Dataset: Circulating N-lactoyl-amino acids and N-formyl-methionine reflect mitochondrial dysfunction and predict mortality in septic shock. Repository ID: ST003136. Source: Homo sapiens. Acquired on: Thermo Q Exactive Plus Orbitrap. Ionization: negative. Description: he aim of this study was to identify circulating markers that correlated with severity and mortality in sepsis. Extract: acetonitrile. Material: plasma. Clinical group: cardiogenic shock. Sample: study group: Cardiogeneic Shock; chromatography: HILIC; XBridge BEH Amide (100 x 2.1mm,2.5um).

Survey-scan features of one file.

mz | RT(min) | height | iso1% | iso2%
221.155 | 1.46 | 8.1e5 | 14 | -
313.120 | 1.46 | 4.5e5 | 18 | -
146.061 | 1.46 | 4.4e5 | - | -
156.067 | 1.46 | 3.4e5 | - | -
126.017 | 1.46 | 3.1e5 | - | -
383.154 | 1.46 | 3.1e5 | - | -
223.134 | 1.46 | 2.9e5 | - | -
96.009 | 1.46 | 2.9e5 | - | -
190.051 | 1.46 | 2.9e5 | - | -
287.104 | 1.46 | 2.6e5 | - | -
155.062 | 1.46 | 2.4e5 | - | -
319.228 | 1.46 | 2.4e5 | - | -
337.237 | 1.46 | 2.3e5 | - | -
235.134 | 1.46 | 1.9e5 | - | -
559.474 | 1.46 | 1.9e5 | - | -
579.225 | 1.46 | 1.7e5 | 57 | -
343.119 | 1.46 | 1.6e5 | - | -
238.153 | 1.46 | 1.5e5 | - | -
177.165 | 1.46 | 1.4e5 | - | -
209.155 | 1.46 | 1.3e5 | - | -
257.213 | 1.46 | 1.2e5 | - | -
231.052 | 1.46 | 1.1e5 | - | -
220.887 | 1.46 | 1.1e5 | - | -
283.228 | 1.46 | 1.0e5 | - | -
432.320 | 1.46 | 9.3e4 | - | -
443.175 | 1.46 | 8.8e4 | - | -
361.238 | 1.46 | 7.3e4 | - | -
315.042 | 1.46 | 4.9e4 | - | -
230.013 | 1.47 | 7.7e5 | 10 | -
283.155 | 1.47 | 5.3e5 | - | -
312.823 | 1.47 | 3.8e5 | - | -
419.208 | 1.47 | 2.9e5 | - | -
80.965 | 1.47 | 2.7e5 | - | -
155.874 | 1.47 | 2.5e5 | - | -
206.013 | 1.47 | 2.4e5 | - | -
285.171 | 1.47 | 1.8e5 | - | -
359.187 | 1.47 | 1.8e5 | - | -
226.068 | 1.47 | 1.7e5 | - | -
219.139 | 1.47 | 1.7e5 | - | -
890.592 | 1.47 | 1.5e5 | - | -
253.065 | 1.47 | 1.5e5 | - | -
535.235 | 1.47 | 1.4e5 | - | -
338.270 | 1.47 | 1.4e5 | - | -
130.066 | 1.47 | 1.3e5 | - | -
310.239 | 1.47 | 1.1e5 | - | -
315.099 | 1.47 | 1.1e5 | - | -
99.045 | 1.47 | 1.0e5 | - | -
345.244 | 1.47 | 9.5e4 | - | -
298.120 | 1.47 | 7.7e4 | - | -
336.255 | 1.47 | 5.3e4 | - | -
127.040 | 1.47 | 5.0e4 | - | -
131.035 | 1.47 | 4.9e4 | - | -
243.197 | 1.49 | 7.7e5 | 14 | -
142.051 | 1.49 | 7.3e5 | - | -
852.613 | 1.49 | 4.0e5 | 54 | -
149.134 | 1.49 | 3.7e5 | - | -
892.607 | 1.49 | 3.6e5 | 58 | -
287.223 | 1.49 | 3.4e5 | - | -
824.582 | 1.49 | 2.5e5 | - | -
255.114 | 1.49 | 2.0e5 | - | -
181.992 | 1.49 | 1.8e5 | - | -
282.208 | 1.49 | 1.7e5 | - | -
480.279 | 1.49 | 1.5e5 | - | -
255.133 | 1.49 | 1.4e5 | - | -
191.046 | 1.49 | 1.3e5 | - | -
260.024 | 1.49 | 1.2e5 | - | -
847.559 | 1.49 | 8.1e4 | - | -
165.128 | 1.49 | 7.8e4 | - | -
593.479 | 1.51 | 5.2e5 | 46 | -
499.234 | 1.51 | 3.0e5 | - | -
209.118 | 1.51 | 2.7e5 | - | -
826.597 | 1.51 | 2.7e5 | - | -
331.192 | 1.51 | 2.6e5 | - | -
309.171 | 1.51 | 2.5e5 | - | -
595.495 | 1.51 | 2.4e5 | 45 | -
431.208 | 1.51 | 2.1e5 | - | -
838.561 | 1.51 | 2.1e5 | 62 | -
573.453 | 1.51 | 2.1e5 | 44 | -
851.596 | 1.51 | 1.8e5 | - | -
404.208 | 1.51 | 1.5e5 | - | -
265.181 | 1.51 | 1.5e5 | - | -
378.192 | 1.51 | 1.2e5 | - | -
402.834 | 1.51 | 1.1e5 | - | -
312.255 | 1.51 | 1.0e5 | - | -
447.135 | 1.51 | 9.9e4 | - | -
196.025 | 1.51 | 9.8e4 | - | -
269.140 | 1.51 | 9.5e4 | - | -
849.577 | 1.51 | 8.8e4 | - | -
576.472 | 1.51 | 8.7e4 | - | -
163.113 | 1.51 | 8.3e4 | - | -
476.248 | 1.51 | 8.0e4 | - | -
493.016 | 1.51 | 7.7e4 | - | -
377.197 | 1.51 | 6.2e4 | - | -
748.529 | 1.53 | 8.1e5 | 40 | -
746.514 | 1.53 | 7.4e5 | 45 | -
157.087 | 1.53 | 7.4e5 | 10 | -
236.106 | 1.53 | 7.3e5 | 13 | -
445.333 | 1.53 | 6.8e5 | 32 | -
722.514 | 1.53 | 6.1e5 | 46 | -
790.535 | 1.53 | 4.9e5 | 53 | -
